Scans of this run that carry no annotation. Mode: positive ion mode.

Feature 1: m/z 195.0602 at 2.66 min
83.013;5
91.008;4
108.998;4
110.029;21
120.990;2
123.004;11
138.030;100
139.034;7
193.022;23
195.060;31

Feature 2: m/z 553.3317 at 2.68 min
70.014;6
86.049;6
147.043;18
163.008;6
166.066;27
177.024;6
183.084;6
183.120;17
211.093;6
211.119;24
227.079;5
228.122;6
229.107;45
244.108;100
245.110;11
342.202;17
551.263;9
551.327;12

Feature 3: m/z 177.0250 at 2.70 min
80.986;15
88.992;26
110.020;16
118.025;37
120.041;87
122.022;22
132.043;36
133.015;23
134.023;100
135.028;22
146.026;34
147.033;59
148.040;29
150.019;17
159.060;24
160.042;16
160.067;32
175.093;23

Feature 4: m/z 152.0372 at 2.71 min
79.005;21
80.001;5
88.992;5
93.984;5
96.000;34
104.007;6
105.000;7
106.023;45
108.002;8
109.012;7
117.017;18
122.021;10
124.024;5
132.008;6
133.015;72
134.023;100
135.029;8
152.038;16

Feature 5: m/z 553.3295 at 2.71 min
86.050;29
136.038;38
147.042;28
163.007;52
166.065;60
183.120;25
195.059;23
211.118;52
228.122;22
229.107;56
244.107;100
245.092;32
342.200;19
550.231;38
551.212;45
551.251;48
551.323;41
553.328;39

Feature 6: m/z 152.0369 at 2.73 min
79.005;19
80.003;5
88.992;4
95.999;31
104.006;5
104.994;5
105.012;6
106.023;52
109.010;6
111.998;6
116.010;8
117.017;25
122.021;10
132.007;6
133.015;71
134.023;100
135.027;9
152.038;13

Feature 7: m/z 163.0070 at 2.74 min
79.006;17
88.992;50
106.023;58
107.031;86
108.037;31
110.018;16
117.018;21
120.006;22
120.041;48
122.021;16
126.989;23
133.016;76
134.023;100
135.009;19
146.025;31
146.050;29
147.034;22
150.058;25

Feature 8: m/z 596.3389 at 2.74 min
86.049;16
110.029;15
127.048;41
155.048;100
163.008;21
169.103;17
197.103;18
211.119;17
226.130;16
254.129;26
272.142;50
325.174;19
329.168;44
593.230;18
593.260;18
594.239;36
594.307;22
596.339;54

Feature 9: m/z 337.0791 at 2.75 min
96.000;3
116.993;4
120.041;6
135.008;17
136.040;4
144.994;14
160.043;3
162.060;4
163.007;100
164.011;10
164.041;3
164.053;3
178.054;3
190.060;4
192.073;3
193.069;4
204.076;6
335.137;6

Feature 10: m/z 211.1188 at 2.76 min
70.014;67
71.994;13
86.050;12
98.016;59
105.027;14
114.051;57
127.049;9
137.071;10
138.092;81
153.032;14
154.041;73
155.121;14
166.090;12
167.039;13
183.120;31
194.089;11
209.104;10
211.119;100

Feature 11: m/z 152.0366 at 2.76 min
79.006;31
80.985;9
95.013;6
96.000;31
104.009;7
105.000;7
105.013;8
106.023;44
109.010;13
110.022;12
111.997;7
117.018;17
126.017;6
133.015;78
134.023;100
135.027;8
150.058;11
152.035;22

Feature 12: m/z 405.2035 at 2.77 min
80.985;18
86.049;46
110.030;18
120.041;77
136.039;100
150.056;18
163.007;28
165.071;31
176.043;26
188.042;22
195.060;61
202.060;21
204.076;26
211.118;43
247.088;83
386.149;20
402.189;19
403.177;69

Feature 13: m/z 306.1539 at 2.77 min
80.986;33
95.005;77
96.037;22
103.010;25
131.011;100
146.025;22
147.056;26
148.042;21
150.057;28
160.043;38
176.042;27
212.101;20
216.080;21
244.075;23
258.092;24
304.103;43
304.138;69
306.154;71

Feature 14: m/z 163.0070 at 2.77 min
88.993;38
94.019;20
106.023;48
107.031;74
108.037;18
118.025;23
120.040;32
121.037;22
122.020;34
133.015;48
133.039;29
134.023;100
135.006;18
136.041;22
146.026;25
146.049;27
147.033;22
161.075;20

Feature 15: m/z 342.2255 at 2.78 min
70.014;39
80.986;15
86.050;27
95.999;22
114.014;40
120.041;23
146.025;34
160.044;15
183.122;18
204.076;17
229.132;97
256.076;16
282.091;25
296.113;16
298.092;15
326.123;19
340.106;61
340.143;100

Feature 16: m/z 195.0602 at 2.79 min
83.013;5
95.004;5
108.998;4
110.030;24
123.004;13
138.030;100
139.033;6
149.073;7
195.061;30

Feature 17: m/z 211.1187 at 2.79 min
70.014;11
98.016;11
114.051;12
115.013;10
135.056;25
138.092;16
146.049;15
149.073;52
150.081;19
154.040;16
161.076;100
162.078;19
163.091;10
167.038;15
195.065;82
198.028;11
199.036;15
211.118;17

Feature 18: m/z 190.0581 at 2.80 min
95.004;16
108.002;38
118.025;29
122.022;13
133.016;20
134.023;18
135.043;14
144.045;26
146.026;42
147.033;98
148.041;34
161.050;12
162.023;30
162.059;35
172.045;13
188.042;17
188.079;33
190.058;100

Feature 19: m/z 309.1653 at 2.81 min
80.985;80
110.021;50
134.024;39
137.024;42
150.057;100
152.038;38
166.055;38
168.071;70
176.042;72
188.042;43
202.059;52
216.043;38
261.142;53
265.090;43
266.099;41
307.146;62
307.183;46
309.165;68

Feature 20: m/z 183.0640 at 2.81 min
94.019;4
108.039;6
111.002;9
115.014;29
121.037;16
122.044;14
133.040;8
135.055;13
136.039;7
137.071;7
139.003;11
142.030;10
147.057;4
148.065;6
163.092;19
168.037;9
181.055;6
183.063;100

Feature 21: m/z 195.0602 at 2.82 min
83.013;5
95.004;4
108.998;4
110.030;23
123.004;12
138.030;100
139.033;6
149.026;2
149.073;3
195.061;31

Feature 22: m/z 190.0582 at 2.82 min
95.004;37
96.001;6
108.002;37
109.010;20
118.026;6
130.028;4
133.015;19
134.022;4
144.045;9
146.025;47
147.033;25
148.041;18
160.043;10
161.045;4
162.060;8
172.047;4
188.042;9
190.058;100

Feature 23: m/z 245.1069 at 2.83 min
70.014;18
103.011;10
108.003;15
120.041;50
136.040;12
146.025;12
153.033;13
154.041;100
155.043;10
159.059;17
160.042;10
172.045;10
172.083;18
188.044;14
202.060;10
226.062;10
229.050;31
245.107;19

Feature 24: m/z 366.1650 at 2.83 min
112.072;8
120.042;10
135.008;13
136.025;100
137.025;9
148.028;43
163.008;58
174.061;9
176.042;9
190.057;13
204.099;48
205.100;11
309.123;23
322.132;9
350.129;10
364.143;25
364.169;22
366.160;43

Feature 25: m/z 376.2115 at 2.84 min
86.050;5
95.999;6
120.041;16
121.049;9
136.039;5
148.042;13
165.073;7
176.041;5
190.060;8
195.060;5
216.079;5
233.143;100
234.146;16
235.123;32
279.153;11
374.153;19
374.182;15
376.210;35

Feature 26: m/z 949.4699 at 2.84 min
110.030;12
155.059;27
156.043;11
240.075;7
324.134;8
341.162;13
342.146;16
368.149;7
496.210;31
497.197;24
609.296;21
610.290;18
932.445;10
933.448;7
946.446;10
947.334;8
947.436;10
949.472;100

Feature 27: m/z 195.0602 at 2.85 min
83.013;5
108.998;3
110.030;23
123.004;12
138.030;100
139.033;7
149.074;5
195.061;33

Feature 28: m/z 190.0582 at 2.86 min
91.008;16
95.004;33
108.001;34
109.010;14
118.025;12
130.028;11
133.015;23
135.044;12
144.046;22
146.025;47
147.033;40
148.041;27
160.043;12
162.059;17
164.038;21
188.043;16
188.080;15
190.059;100

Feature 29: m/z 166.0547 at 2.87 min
91.008;27
94.020;17
105.016;16
106.022;18
107.030;26
110.018;20
111.014;31
120.042;33
122.022;16
133.015;84
136.040;28
137.035;100
146.026;19
147.032;25
148.041;88
152.060;52
164.075;33
166.057;18

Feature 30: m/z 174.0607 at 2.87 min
80.002;10
92.004;9
93.013;15
95.004;34
96.001;9
103.011;8
117.018;12
120.042;17
130.028;60
131.035;17
132.043;30
133.015;17
134.023;20
144.045;12
146.026;10
148.042;9
160.068;13
174.061;100

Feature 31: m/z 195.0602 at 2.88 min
83.013;7
108.998;4
110.030;19
123.004;10
135.054;2
138.030;100
139.033;6
149.074;8
195.061;31

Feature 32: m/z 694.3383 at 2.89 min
86.050;14
110.030;67
155.060;60
156.044;83
159.059;99
160.063;11
240.076;27
296.134;10
324.131;15
325.116;11
325.173;13
341.160;14
342.143;29
353.170;29
539.258;15
648.326;14
676.323;15
694.338;100

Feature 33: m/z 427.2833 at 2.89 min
70.014;27
86.049;15
98.052;11
120.042;9
136.039;9
163.007;13
169.103;40
183.120;100
184.125;15
197.102;47
211.119;56
231.147;37
267.131;26
328.209;54
329.214;10
425.168;25
425.246;17
427.283;13

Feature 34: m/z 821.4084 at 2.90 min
110.030;26
155.060;43
156.044;22
159.061;11
240.076;16
324.130;10
341.158;20
342.146;20
368.145;69
369.134;28
481.236;32
482.227;16
667.323;12
668.313;9
804.384;11
805.380;11
819.399;9
821.410;100

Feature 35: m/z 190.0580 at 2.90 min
95.005;24
108.003;22
118.024;13
133.016;33
134.022;14
144.046;18
146.026;53
147.033;38
148.041;36
149.047;13
160.043;14
162.024;12
162.059;28
164.040;27
172.046;14
174.059;11
188.079;19
190.058;100

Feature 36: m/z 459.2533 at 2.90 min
70.014;20
80.985;7
110.029;7
120.042;6
126.017;10
163.007;11
166.056;6
169.103;38
190.059;9
195.060;9
195.086;10
197.101;20
263.120;100
264.122;18
360.180;66
361.184;15
456.202;16
457.194;19

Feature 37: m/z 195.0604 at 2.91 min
83.012;5
108.997;3
110.030;23
123.004;11
138.030;100
139.034;6
149.074;3
195.061;33

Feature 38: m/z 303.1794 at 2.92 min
86.049;24
105.027;40
107.043;22
116.030;26
119.046;60
131.048;87
145.067;29
155.053;46
157.068;35
158.085;33
169.070;28
183.088;34
197.105;26
211.123;100
229.098;27
239.158;34
285.168;48
301.138;44

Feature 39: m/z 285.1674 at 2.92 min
105.027;56
131.047;56
140.108;40
143.050;44
145.067;76
155.052;42
157.068;46
159.084;46
169.071;42
183.088;100
197.104;56
211.122;36
239.158;90
240.080;45
268.099;38
283.094;36
283.128;61
285.167;49

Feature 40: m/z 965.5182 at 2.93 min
127.002;2
145.015;5
163.029;4
229.098;3
239.157;5
257.134;3
285.168;100
286.171;21
287.175;2
303.180;47
304.183;8
325.100;2
429.216;2

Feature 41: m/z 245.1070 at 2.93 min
111.997;34
120.041;100
146.026;27
154.040;87
158.064;29
159.034;26
159.061;24
160.044;47
162.059;22
172.044;23
172.082;26
188.043;24
198.065;23
200.079;25
202.061;49
228.078;31
229.049;30
243.093;22

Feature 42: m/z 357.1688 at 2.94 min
84.033;42
86.049;30
96.000;86
120.041;100
136.039;18
146.025;77
148.041;19
166.056;37
190.060;16
192.037;20
197.103;34
198.122;18
228.070;17
268.115;19
311.160;16
340.139;29
355.155;61
357.170;92

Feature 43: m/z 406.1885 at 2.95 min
83.996;6
86.050;15
96.001;3
120.042;8
132.066;13
136.039;100
137.043;11
149.038;6
150.058;6
152.074;5
153.031;5
202.060;11
234.138;3
247.087;31
263.155;3
404.163;8
404.203;9
406.194;9

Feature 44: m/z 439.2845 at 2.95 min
70.014;15
86.050;23
98.017;6
110.029;6
120.042;17
126.017;8
136.039;9
163.009;7
166.066;7
183.121;19
211.120;18
229.132;100
230.136;11
326.193;74
327.197;13
436.174;6
437.167;11
437.198;11

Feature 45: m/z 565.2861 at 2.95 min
110.030;100
111.033;6
155.060;64
156.063;5
159.059;84
160.062;9
187.059;8
195.061;5
197.101;8
296.134;9
324.132;10
341.159;8
520.264;26
521.267;9
548.261;12
562.223;6
563.222;7
565.287;66

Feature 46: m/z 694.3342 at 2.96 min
86.050;15
110.030;81
155.060;64
156.044;69
159.059;100
160.062;12
163.008;14
296.135;11
324.132;13
341.160;11
342.144;17
649.311;10
677.308;9
691.260;12
691.345;17
692.240;20
692.297;20
694.337;82

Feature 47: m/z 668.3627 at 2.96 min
110.030;20
163.007;15
184.079;14
199.083;12
212.078;85
213.082;12
229.132;100
257.105;18
258.088;33
267.130;12
408.169;26
440.245;40
441.248;13
665.247;17
665.290;23
666.231;31
666.285;33
666.345;36

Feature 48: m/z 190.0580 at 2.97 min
108.002;20
116.010;22
118.026;21
122.020;19
133.016;30
134.024;20
141.021;17
144.045;32
146.026;58
146.049;16
147.033;60
148.042;21
160.043;29
162.024;21
162.060;25
188.042;21
188.080;35
190.059;100

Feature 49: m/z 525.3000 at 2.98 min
86.050;28
110.030;90
111.033;7
138.029;5
156.044;6
158.086;14
166.029;6
181.078;7
209.078;16
227.091;100
228.095;10
251.129;8
340.186;7
436.248;12
522.173;9
522.216;8
523.207;11
525.300;29

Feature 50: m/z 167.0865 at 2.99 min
83.013;6
95.016;13
97.032;6
109.011;7
109.034;38
110.018;5
111.013;5
115.015;5
123.016;8
124.025;6
125.032;9
137.035;88
138.043;100
139.048;8
148.043;10
151.052;5
152.061;24
167.087;19

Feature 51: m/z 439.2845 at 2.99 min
70.014;26
80.985;17
86.049;24
110.029;12
120.042;20
126.017;14
136.039;13
167.124;13
183.120;37
211.119;34
229.132;100
230.134;17
326.194;73
327.197;15
422.154;11
436.177;10
437.165;34
437.203;31

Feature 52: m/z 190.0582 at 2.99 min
95.005;19
108.003;14
116.009;39
117.017;15
133.015;23
133.039;19
134.023;28
144.010;31
144.047;24
146.027;41
147.033;45
148.042;20
160.044;22
162.022;33
174.086;18
188.043;29
188.080;26
190.059;100

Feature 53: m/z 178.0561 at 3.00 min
118.026;37
120.041;61
121.040;39
132.008;29
132.042;39
133.015;71
134.024;84
136.063;40
146.025;46
147.034;43
147.057;42
148.042;100
150.022;68
160.044;45
163.029;27
176.040;68
176.077;59
178.056;77

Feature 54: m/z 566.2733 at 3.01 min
110.030;87
111.033;6
155.060;39
156.044;81
157.046;5
159.059;100
160.063;10
187.058;7
197.102;8
296.136;6
324.133;7
325.117;10
342.144;12
520.265;15
521.266;5
548.261;6
564.257;6
566.273;35

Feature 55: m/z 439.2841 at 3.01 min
70.014;21
86.049;25
116.031;23
120.042;15
126.017;10
126.089;13
137.023;9
163.009;8
183.121;100
184.123;14
211.119;94
212.121;14
229.132;67
230.137;10
324.217;9
326.193;46
327.198;9
437.188;19

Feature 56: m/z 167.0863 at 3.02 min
95.015;13
109.010;26
109.033;28
110.021;19
115.014;16
121.039;14
123.017;14
125.033;22
133.015;74
133.038;13
134.019;15
137.036;100
138.042;80
139.052;14
147.032;13
148.042;58
152.061;42
167.089;24

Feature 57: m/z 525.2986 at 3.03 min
86.050;65
110.030;100
120.042;21
156.044;23
163.007;25
170.087;29
197.102;29
209.077;20
214.082;33
227.091;82
334.095;23
522.177;58
522.228;33
522.288;24
523.207;66
523.262;40
523.302;33
525.297;42

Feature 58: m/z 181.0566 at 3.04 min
79.005;6
83.001;19
91.008;7
96.984;7
109.025;6
111.003;84
121.036;14
135.007;6
135.054;8
136.063;17
139.003;100
139.039;21
140.008;7
150.057;5
163.042;5
164.075;9
165.084;6
181.057;58

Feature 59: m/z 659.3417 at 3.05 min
120.042;15
141.067;20
169.067;33
199.082;14
217.109;6
227.080;35
229.095;9
245.106;9
247.109;7
298.138;6
316.150;11
344.169;100
345.173;16
491.246;13
656.258;5
657.293;6
657.331;6
659.343;36

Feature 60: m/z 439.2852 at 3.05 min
70.014;18
86.050;21
110.029;9
116.030;20
120.042;17
136.039;11
137.024;8
167.122;10
183.120;100
184.123;10
211.119;89
212.121;12
229.132;37
297.143;7
324.213;9
326.194;26
437.168;23
437.202;22

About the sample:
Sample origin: Pseudomonas fluorescens
Acquired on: impact HD
Study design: Bacterial strains (Paenibacillus peoriae, Pseudomonas fluorescens and an unknown Paenibacillus) were grown on ground coffee and sampled over a time course of 0 to 7 days. Coffee without inoculum serves as a matrix control.
Sample: extract: 50% methanol in water; time: day 0; material: ground coffee culture extract
Study: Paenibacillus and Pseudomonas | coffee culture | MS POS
